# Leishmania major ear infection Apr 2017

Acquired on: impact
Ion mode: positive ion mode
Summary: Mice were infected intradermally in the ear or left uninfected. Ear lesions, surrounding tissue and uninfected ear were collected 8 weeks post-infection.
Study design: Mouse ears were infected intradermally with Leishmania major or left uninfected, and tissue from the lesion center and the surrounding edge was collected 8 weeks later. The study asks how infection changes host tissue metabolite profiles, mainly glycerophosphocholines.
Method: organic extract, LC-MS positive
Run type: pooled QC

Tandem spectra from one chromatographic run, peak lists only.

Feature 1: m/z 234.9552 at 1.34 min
234.955  100 | 84.967  10 | 216.940  10 | 186.936  7 | 198.935  6 | 185.930  6 | 186.997  5 | 200.937  5 | 230.944  5 | 222.949  5 | 228.965  5 | 174.984  5 | 203.945  5 | 97.979  4 | 194.060  4 | 204.951  4 | 218.951  4 | 122.961  4 | 183.919  4 | 215.058  4 | 190.026  4 | 142.941  4 | 182.949  4 | 102.977  3 | 165.015  3 | 165.900  3 | 169.934  3 | 187.956  3

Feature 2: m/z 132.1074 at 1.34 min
84.968  100 | 104.003  21 | 120.986  10 | 86.107  10 | 113.022  9 | 122.023  9 | 102.976  9 | 113.005  9 | 117.026  8 | 116.940  7 | 105.001  6 | 99.010  6 | 90.910  6 | 124.984  6 | 74.985  5 | 90.951  4 | 106.073  4

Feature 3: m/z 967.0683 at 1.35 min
922.011  100 | 923.011  20 | 247.935  12 | 245.940  12 | 677.980  9 | 789.997  8 | 376.767  7 | 678.990  6 | 656.982  5 | 321.907  5 | 545.969  5 | 718.180  5 | 246.926  5 | 287.997  5 | 680.645  5 | 256.972  5 | 85.036  5 | 320.932  5 | 668.696  4 | 694.005  4 | 795.259  4 | 321.785  4 | 921.756  4 | 921.878  4 | 250.905  4 | 576.001  4 | 790.976  4 | 226.930  4

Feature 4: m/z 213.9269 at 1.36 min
84.968  100 | 142.992  22 | 133.984  16 | 102.979  14 | 120.985  14 | 143.990  14 | 134.984  13 | 125.995  9 | 169.940  9 | 168.931  8 | 79.995  8 | 152.934  7 | 170.970  7 | 97.001  6 | 204.954  6 | 140.996  6 | 174.994  6 | 186.942  6 | 158.941  5 | 122.979  5 | 209.960  5 | 194.911  5 | 135.974  5 | 104.004  4 | 150.919  4 | 186.988  4 | 138.961  4 | 182.939  4

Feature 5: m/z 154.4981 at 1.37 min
142.989  100 | 133.984  46 | 124.981  15 | 152.959  14 | 97.007  14 | 104.003  9 | 135.002  9 | 151.995  9 | 78.993  6 | 110.068  6 | 89.002  6 | 115.977  6 | 87.018  5 | 95.009  5 | 105.999  5 | 96.943  5 | 118.931  5 | 84.052  4 | 146.998  4 | 90.957  4 | 134.136  4 | 115.008  4 | 135.949  4 | 127.093  3

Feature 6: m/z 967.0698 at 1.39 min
922.012  100 | 922.996  24 | 247.938  23 | 789.990  12 | 321.936  11 | 523.951  9 | 299.928  9 | 565.973  9 | 245.938  8 | 453.937  8 | 339.962  7 | 806.948  7 | 268.918  7 | 259.940  7 | 175.994  7 | 433.891  6 | 95.015  6 | 143.046  6 | 722.662  6 | 811.601  6 | 452.968  5 | 495.964  5 | 317.942  5 | 662.702  5 | 679.008  5 | 124.001  5 | 249.933  5 | 250.892  5

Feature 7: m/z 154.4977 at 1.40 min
142.989  100 | 133.987  65 | 104.003  49 | 97.002  20 | 134.946  16 | 124.977  15 | 152.965  12 | 135.003  11 | 94.996  11 | 94.950  10 | 90.052  8 | 123.018  8 | 89.955  8 | 130.990  7 | 82.074  7 | 87.002  7 | 93.080  7 | 113.007  7 | 145.961  6 | 90.952  6 | 78.990  6 | 84.967  6 | 141.061  5 | 76.047  5 | 99.008  5 | 82.016  4 | 79.063  4 | 83.029  4

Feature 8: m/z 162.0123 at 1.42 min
142.990  100 | 133.985  38 | 84.968  31 | 104.000  14 | 97.000  8 | 107.995  8 | 116.973  8 | 152.958  7 | 146.968  7 | 94.997  7 | 152.921  6 | 123.005  6 | 90.954  6 | 97.964  6 | 99.000  6 | 117.848  5 | 151.996  5 | 85.970  5 | 142.942  5 | 116.941  5 | 117.987  5 | 143.990  4 | 153.967  4 | 102.972  4 | 118.950  4 | 119.032  3 | 136.118  3 | 97.996  3

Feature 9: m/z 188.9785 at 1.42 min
84.967  100 | 102.981  30 | 113.969  18 | 134.949  18 | 152.958  16 | 120.983  11 | 136.956  9 | 90.957  8 | 154.969  8 | 116.009  8 | 116.973  8 | 125.993  8 | 138.996  8 | 81.052  7 | 123.962  7 | 132.908  7 | 136.027  7 | 144.004  7 | 118.921  7 | 128.956  7 | 107.995  6 | 137.984  6 | 79.029  6 | 162.010  6 | 131.965  5 | 170.973  5 | 114.968  5 | 121.973  5

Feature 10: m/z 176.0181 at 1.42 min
84.967  100 | 156.969  37 | 170.966  31 | 102.979  28 | 158.973  26 | 134.947  18 | 138.966  16 | 126.014  15 | 168.971  14 | 152.958  13 | 125.007  12 | 173.000  12 | 120.956  12 | 139.000  11 | 97.015  10 | 130.991  9 | 115.024  9 | 116.980  9 | 81.076  9 | 78.992  8 | 79.004  8 | 149.018  8 | 172.973  8 | 74.940  8 | 103.988  8 | 135.942  8 | 86.965  7 | 131.092  7

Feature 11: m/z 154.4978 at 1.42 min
142.990  100 | 133.984  66 | 152.956  19 | 106.970  15 | 104.005  15 | 97.002  14 | 113.009  13 | 124.978  13 | 134.949  13 | 115.977  11 | 141.062  8 | 135.001  8 | 94.996  7 | 116.930  7 | 92.959  6 | 152.934  6 | 103.987  5 | 105.004  5 | 134.086  5 | 115.012  4 | 132.964  4

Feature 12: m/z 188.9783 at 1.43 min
84.966  100 | 97.974  27 | 170.966  14 | 131.981  11 | 105.002  8 | 97.000  8 | 120.989  7 | 85.073  7 | 112.994  7 | 121.972  7 | 162.012  7 | 108.967  7 | 134.946  7 | 135.010  6 | 138.999  6 | 166.962  6 | 175.991  6 | 177.100  6 | 168.924  5 | 148.981  5 | 148.966  5 | 128.942  4 | 118.948  4 | 160.996  3

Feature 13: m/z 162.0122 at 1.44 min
142.991  100 | 133.986  66 | 104.004  34 | 84.968  22 | 78.991  12 | 115.976  12 | 133.964  8 | 133.004  7 | 134.988  7 | 124.979  7 | 116.977  7 | 143.119  7 | 123.011  6 | 136.957  6 | 94.997  6 | 102.974  5 | 115.011  5 | 136.929  5 | 128.943  5 | 97.003  5 | 148.966  5 | 151.996  5 | 102.955  5 | 123.032  5 | 134.943  5 | 76.989  4 | 144.992  4 | 105.010  4

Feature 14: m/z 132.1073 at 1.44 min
84.967  100 | 86.105  24 | 106.972  20 | 95.002  14 | 102.975  13 | 124.981  13 | 97.001  12 | 105.012  8 | 103.999  7 | 85.992  6 | 85.969  5 | 90.910  5 | 86.960  5 | 88.022  4 | 90.953  3

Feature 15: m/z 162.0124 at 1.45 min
142.991  100 | 133.986  73 | 84.968  23 | 104.003  22 | 94.999  15 | 97.003  13 | 124.982  11 | 136.957  11 | 100.086  8 | 142.968  8 | 154.986  8 | 107.053  7 | 151.998  7 | 127.970  7 | 116.057  7 | 106.971  6 | 125.989  6 | 115.975  6 | 134.944  5 | 105.937  5 | 118.950  5 | 123.007  4 | 125.147  4 | 136.025  4 | 116.976  3

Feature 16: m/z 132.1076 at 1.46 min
84.968  100 | 86.104  45 | 104.005  22 | 97.003  14 | 102.978  12 | 95.000  12 | 115.974  9 | 107.005  9 | 104.919  9 | 97.968  9 | 106.001  8 | 96.015  8 | 105.031  7 | 85.973  6 | 90.994  6 | 86.081  5 | 127.001  5 | 81.000  5 | 112.968  5 | 124.979  5 | 79.002  5 | 120.985  4 | 86.068  3

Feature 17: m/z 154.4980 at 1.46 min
142.990  100 | 133.986  42 | 124.980  21 | 134.948  10 | 113.012  10 | 115.975  9 | 141.968  8 | 97.013  7 | 104.002  7 | 152.951  7 | 125.006  7 | 81.002  6 | 115.013  5 | 76.988  5 | 79.024  4 | 99.002  4 | 97.964  4 | 145.960  4 | 119.066  4 | 82.957  4 | 95.081  3 | 99.066  3 | 74.983  3 | 128.985  3 | 108.964  3 | 115.998  3

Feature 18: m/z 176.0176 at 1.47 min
84.966  100 | 88.960  26 | 170.969  24 | 102.979  24 | 97.002  23 | 156.970  20 | 134.949  20 | 158.970  17 | 138.956  16 | 135.001  14 | 97.016  14 | 157.964  14 | 144.010  14 | 90.955  13 | 172.968  11 | 144.988  10 | 114.976  9 | 115.018  9 | 125.994  9 | 142.963  9 | 106.969  8 | 133.989  8 | 164.987  8 | 115.044  7 | 152.957  7 | 148.083  6 | 138.992  6 | 79.003  6

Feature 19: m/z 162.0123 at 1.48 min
142.990  100 | 133.985  77 | 84.967  27 | 104.003  22 | 108.003  14 | 124.983  14 | 134.945  12 | 152.000  12 | 102.976  11 | 78.992  9 | 98.991  8 | 114.974  8 | 132.997  8 | 94.997  7 | 115.973  7 | 76.987  7 | 85.062  6 | 116.975  6 | 154.968  6 | 128.968  6 | 153.950  6 | 125.033  5 | 132.012  5 | 155.991  5 | 152.951  5 | 129.001  5 | 96.999  5 | 101.000  4

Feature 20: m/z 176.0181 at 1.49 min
84.967  100 | 156.968  54 | 138.960  44 | 170.967  33 | 106.998  30 | 158.972  27 | 102.976  19 | 79.004  17 | 125.008  17 | 134.949  17 | 142.994  17 | 139.943  14 | 144.986  14 | 92.957  14 | 97.012  14 | 119.008  12 | 95.013  12 | 112.995  12 | 166.954  11 | 90.958  10 | 157.969  10 | 135.002  9 | 144.068  9 | 142.026  9 | 77.008  9 | 104.003  9 | 167.020  9 | 89.950  9

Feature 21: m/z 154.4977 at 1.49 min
142.990  100 | 133.985  39 | 124.978  17 | 76.988  16 | 97.000  15 | 134.948  11 | 78.992  9 | 104.006  8 | 103.948  7 | 108.965  7 | 115.974  7 | 151.996  7 | 90.955  6 | 99.011  6 | 125.969  6 | 118.938  6 | 117.934  5 | 147.000  5 | 123.013  4 | 88.986  4 | 135.952  4 | 152.958  4

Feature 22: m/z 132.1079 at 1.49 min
84.967  100 | 102.976  29 | 85.973  10 | 105.995  9 | 124.979  7 | 116.933  7 | 77.018  6 | 104.967  6 | 115.012  5 | 97.003  5 | 81.002  5 | 106.970  4 | 115.966  4 | 89.994  4 | 96.988  4 | 102.942  4 | 104.001  4 | 96.062  4 | 105.009  4 | 84.914  4 | 79.003  3 | 86.990  3

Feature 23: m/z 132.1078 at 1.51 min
84.967  100 | 102.977  35 | 86.103  22 | 104.002  20 | 97.004  11 | 124.984  11 | 95.001  9 | 99.010  8 | 107.963  7 | 108.998  6 | 85.972  5 | 92.958  5 | 120.989  4 | 108.922  4 | 108.967  4 | 127.001  4 | 105.008  4 | 110.969  4

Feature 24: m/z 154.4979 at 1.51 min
142.990  100 | 133.984  47 | 124.977  14 | 104.002  14 | 115.974  13 | 113.011  9 | 79.003  7 | 136.939  4 | 151.987  4 | 97.010  3 | 134.947  3 | 135.944  3 | 109.074  3

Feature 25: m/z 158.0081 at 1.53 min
142.990  100 | 133.986  53 | 124.980  19 | 97.014  17 | 104.002  16 | 79.006  11 | 115.976  10 | 134.986  8 | 134.947  7 | 152.958  6 | 125.006  6 | 144.988  4 | 115.011  4 | 134.128  4 | 116.983  3 | 100.061  3 | 113.009  3

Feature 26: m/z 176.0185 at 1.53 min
84.967  100 | 156.970  49 | 97.013  31 | 125.006  22 | 79.004  21 | 134.944  20 | 138.996  18 | 138.976  16 | 146.969  16 | 138.956  15 | 78.992  13 | 102.973  13 | 152.960  13 | 135.011  12 | 158.970  12 | 115.022  11 | 143.185  10 | 154.968  9 | 98.006  9 | 119.062  9 | 122.091  8 | 166.963  8 | 92.958  8 | 98.983  8 | 132.011  8 | 136.023  8 | 136.944  8 | 149.012  8

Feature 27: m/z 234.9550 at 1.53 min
234.955  100 | 198.939  26 | 216.938  19 | 186.937  12 | 168.931  11 | 170.943  11 | 213.930  11 | 208.928  10 | 176.925  10 | 156.987  9 | 84.969  9 | 155.989  9 | 134.137  9 | 198.225  9 | 192.936  8 | 165.903  8 | 209.928  7 | 173.001  7 | 116.079  7 | 203.930  7 | 231.945  7 | 183.925  6 | 178.044  6 | 198.905  6 | 127.897  6 | 174.994  6 | 134.946  6 | 149.019  6

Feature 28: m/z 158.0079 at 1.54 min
142.990  100 | 133.986  49 | 124.979  20 | 97.012  14 | 143.991  14 | 106.999  11 | 125.009  9 | 79.003  7 | 134.987  6 | 152.958  6 | 151.995  6 | 115.975  5 | 104.002  5 | 144.988  4 | 95.000  3 | 135.981  3

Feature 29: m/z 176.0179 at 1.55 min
84.967  100 | 156.968  53 | 79.005  49 | 158.972  38 | 106.997  34 | 120.989  24 | 128.961  24 | 140.965  23 | 146.967  21 | 152.954  20 | 116.996  19 | 88.959  18 | 144.985  18 | 170.962  18 | 97.014  17 | 138.978  17 | 125.005  16 | 134.959  16 | 165.115  15 | 104.004  14 | 166.967  14 | 106.973  13 | 86.024  12 | 131.008  12 | 86.984  11 | 105.041  11 | 167.010  11 | 106.011  11

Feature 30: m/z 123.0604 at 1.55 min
123.061  100 | 80.056  88 | 78.038  65 | 104.003  60 | 82.047  23 | 77.045  23 | 96.048  21 | 79.052  20 | 106.029  15 | 88.959  14 | 104.999  14 | 114.996  14 | 93.066  12 | 104.981  11

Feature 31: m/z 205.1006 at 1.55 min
118.071  100 | 146.064  71 | 143.076  41 | 84.967  31 | 164.975  30 | 154.993  28 | 188.070  27 | 119.075  24 | 160.957  23 | 131.003  22 | 144.087  22 | 91.064  22 | 117.064  20 | 146.974  19 | 174.992  18 | 132.086  18 | 115.058  17 | 158.979  17 | 145.956  16 | 134.984  15 | 160.077  15 | 173.985  15 | 130.073  14 | 200.982  13 | 184.981  13 | 113.968  12 | 188.978  12 | 74.940  11

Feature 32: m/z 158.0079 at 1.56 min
142.990  100 | 133.985  70 | 124.980  15 | 97.015  12 | 104.001  8 | 134.946  7 | 143.988  5 | 134.985  5 | 107.000  4 | 113.969  4 | 79.003  4 | 78.992  4 | 113.013  4 | 125.004  4 | 127.017  3

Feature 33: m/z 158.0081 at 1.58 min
142.991  100 | 133.986  39 | 124.980  12 | 97.014  12 | 79.004  10 | 134.981  8 | 104.003  8 | 125.009  8 | 97.001  8 | 116.978  6 | 113.968  5 | 152.958  5 | 143.990  5 | 95.000  4 | 107.970  4 | 134.131  4 | 125.980  4 | 134.946  4 | 81.020  4 | 115.974  4 | 106.972  4 | 154.989  3 | 143.177  3 | 136.072  3 | 144.990  3

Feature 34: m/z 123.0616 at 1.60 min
80.058  100 | 123.063  56 | 104.002  47 | 97.091  23 | 94.998  22 | 102.978  16 | 78.042  16 | 99.019  16 | 117.936  16 | 96.054  14 | 108.066  13 | 89.943  12 | 97.012  11 | 80.998  10 | 80.907  8 | 106.034  7

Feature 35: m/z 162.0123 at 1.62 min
142.990  100 | 133.985  95 | 84.968  19 | 104.004  19 | 124.982  14 | 105.001  11 | 152.959  10 | 134.956  10 | 114.974  8 | 143.988  8 | 95.059  8 | 134.984  7 | 90.952  7 | 146.983  7 | 103.983  7 | 136.980  6 | 149.030  6 | 102.979  6 | 113.004  5 | 116.978  5 | 133.012  5 | 134.170  5 | 118.070  5 | 120.985  5 | 97.014  4 | 86.992  4 | 85.992  4 | 134.035  4

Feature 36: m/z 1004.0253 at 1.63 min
84.088  100 | 943.985  63 | 84.968  44 | 86.104  36 | 945.009  28 | 102.979  12 | 922.003  9 | 867.059  9 | 809.076  8 | 84.951  8 | 802.650  8 | 525.936  7 | 873.884  7 | 365.712  7 | 765.657  7 | 838.097  7 | 768.702  6 | 771.648  6 | 944.956  6 | 259.947  6 | 319.939  6 | 944.345  6 | 945.423  6 | 650.722  5 | 749.705  5 | 563.937  5 | 860.702  5 | 764.631  5

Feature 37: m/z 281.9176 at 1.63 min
263.909  100 | 281.921  22 | 245.901  17 | 203.953  9 | 227.887  8 | 261.918  7 | 244.942  6 | 246.911  6 | 200.065  5 | 268.910  5 | 168.927  5 | 88.961  5 | 156.953  5 | 239.939  5 | 253.898  5 | 104.994  5 | 185.949  5 | 231.934  5 | 263.947  4 | 216.966  4 | 248.944  4 | 249.951  4 | 254.989  4 | 255.890  4 | 260.953  4 | 206.934  4 | 102.977  4 | 200.951  4

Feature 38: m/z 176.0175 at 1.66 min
84.967  100 | 97.015  65 | 107.000  52 | 156.971  44 | 88.959  38 | 125.006  35 | 140.967  34 | 158.967  28 | 90.956  21 | 170.966  19 | 120.960  17 | 138.958  17 | 95.016  16 | 164.990  16 | 165.015  15 | 104.994  14 | 124.989  13 | 112.976  13 | 144.989  13 | 77.005  12 | 108.965  12 | 134.955  12 | 144.009  12 | 101.000  12 | 111.011  12 | 152.954  12 | 79.005  12 | 157.981  12

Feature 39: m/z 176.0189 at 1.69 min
156.967  100 | 84.967  99 | 97.002  55 | 102.978  38 | 152.959  33 | 125.012  31 | 170.965  29 | 158.966  27 | 144.988  26 | 131.022  22 | 140.966  19 | 120.987  18 | 146.985  18 | 137.000  17 | 144.008  17 | 120.929  17 | 120.962  17 | 106.970  16 | 138.970  16 | 116.008  15 | 87.001  14 | 90.956  14 | 116.980  14 | 142.995  14 | 117.035  12 | 119.046  12 | 137.957  12 | 105.012  11

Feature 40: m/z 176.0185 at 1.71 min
84.966  100 | 156.968  59 | 97.014  36 | 102.979  30 | 79.004  27 | 170.971  23 | 138.968  21 | 152.958  19 | 158.971  16 | 101.003  15 | 135.000  15 | 115.013  14 | 125.009  14 | 138.041  12 | 140.962  12 | 116.934  11 | 150.022  10 | 106.997  9 | 128.056  8 | 114.978  8 | 144.002  7 | 134.966  7 | 160.016  7 | 75.953  6 | 108.963  6 | 99.008  6 | 104.989  6 | 106.972  6

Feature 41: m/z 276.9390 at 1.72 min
234.955  100 | 252.969  35 | 84.968  22 | 216.944  14 | 235.956  14 | 236.952  12 | 188.979  12 | 152.957  9 | 170.965  9 | 234.919  8 | 261.909  7 | 180.952  6 | 198.930  6 | 209.102  6 | 247.913  5 | 230.933  5 | 254.965  5 | 157.023  5 | 170.889  4 | 186.906  4 | 118.070  4 | 132.969  4 | 227.954  4 | 262.930  4 | 265.900  4 | 138.993  4 | 238.880  4 | 162.939  4

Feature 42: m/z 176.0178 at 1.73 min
84.967  100 | 125.006  54 | 97.002  52 | 156.974  52 | 97.014  48 | 134.946  43 | 152.959  32 | 88.962  30 | 138.959  29 | 90.954  26 | 79.006  21 | 158.971  21 | 106.996  17 | 102.971  14 | 120.960  13 | 172.971  13 | 105.923  12 | 116.993  10 | 135.984  10 | 164.989  10 | 168.991  10 | 142.984  9 | 98.990  8 | 106.014  8 | 110.963  8 | 131.004  8 | 138.008  8 | 159.977  8

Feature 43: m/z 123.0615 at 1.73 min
123.061  100 | 80.056  82 | 104.003  67 | 96.049  30 | 115.977  26 | 84.963  21 | 79.064  14 | 106.008  14 | 117.007  14 | 79.004  13 | 97.014  13 | 94.047  10

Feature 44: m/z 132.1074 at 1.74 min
84.968  100 | 102.977  30 | 86.105  26 | 104.002  9 | 96.999  7 | 125.971  6 | 79.003  6 | 116.922  6 | 115.975  6 | 113.011  5 | 113.970  5 | 113.043  5 | 128.974  5 | 127.008  4 | 85.968  4 | 108.992  3 | 120.985  3

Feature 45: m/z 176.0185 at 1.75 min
84.967  100 | 156.971  60 | 170.968  50 | 102.978  48 | 97.011  38 | 138.959  34 | 116.982  25 | 120.988  25 | 142.992  24 | 140.964  23 | 78.991  21 | 158.969  21 | 152.963  18 | 74.984  16 | 90.956  16 | 122.951  16 | 95.015  15 | 126.018  15 | 128.965  15 | 137.980  15 | 115.985  14 | 136.004  14 | 165.967  14 | 115.950  13 | 116.080  13 | 146.999  13 | 108.970  12 | 134.999  12

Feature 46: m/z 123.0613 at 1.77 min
123.061  100 | 80.057  53 | 104.005  41 | 96.051  36 | 78.043  33 | 80.995  18 | 118.025  18 | 79.002  16 | 110.981  14 | 82.952  12 | 80.038  11 | 86.962  10 | 97.009  10 | 105.040  9 | 99.007  8

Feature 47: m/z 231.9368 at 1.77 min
204.950  100 | 169.936  47 | 186.944  46 | 213.925  37 | 216.936  32 | 85.035  31 | 194.957  28 | 133.987  25 | 174.988  25 | 203.946  25 | 116.970  23 | 109.111  22 | 167.924  22 | 81.078  21 | 102.972  21 | 158.940  21 | 183.925  20 | 126.005  20 | 144.936  20 | 209.958  20 | 184.981  19 | 205.045  19 | 127.941  19 | 133.020  17 | 135.954  17 | 152.089  17 | 189.112  17 | 201.925  17

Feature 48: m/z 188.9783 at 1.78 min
84.967  100 | 118.072  33 | 102.976  25 | 115.062  20 | 143.075  13 | 146.069  8 | 117.078  7 | 118.949  7 | 134.949  6 | 142.070  6 | 149.006  6 | 152.946  6 | 119.981  5 | 136.957  5 | 112.073  5 | 188.978  5 | 125.989  5 | 133.992  5 | 120.020  4 | 145.090  4 | 174.981  4 | 119.075  4 | 120.986  3 | 146.987  3

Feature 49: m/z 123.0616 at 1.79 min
123.061  100 | 80.059  48 | 96.052  41 | 104.002  40 | 78.042  37 | 97.016  23 | 106.054  19 | 117.011  14 | 120.988  12 | 88.960  11 | 102.979  11 | 105.076  11 | 79.063  11 | 78.991  10 | 96.997  9 | 88.998  9 | 98.990  9 | 84.963  6 | 98.901  6 | 97.893  5

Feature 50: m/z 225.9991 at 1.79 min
174.990  100 | 184.975  57 | 84.968  45 | 102.979  30 | 138.966  29 | 188.979  19 | 89.026  15 | 180.103  15 | 122.975  15 | 119.980  13 | 140.988  13 | 152.959  13 | 170.945  12 | 170.957  12 | 212.925  11 | 88.962  11 | 135.945  11 | 77.047  10 | 96.089  10 | 113.972  10 | 165.013  10 | 190.952  10 | 104.966  10 | 132.001  10 | 162.945  10 | 193.014  10 | 126.973  9 | 167.920  9

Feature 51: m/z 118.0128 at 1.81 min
104.003  100 | 95.000  44 | 113.008  21 | 78.992  18 | 105.999  13 | 97.001  12 | 76.985  7 | 105.007  6 | 90.954  6 | 95.022  6 | 85.993  4 | 77.049  4 | 93.962  3
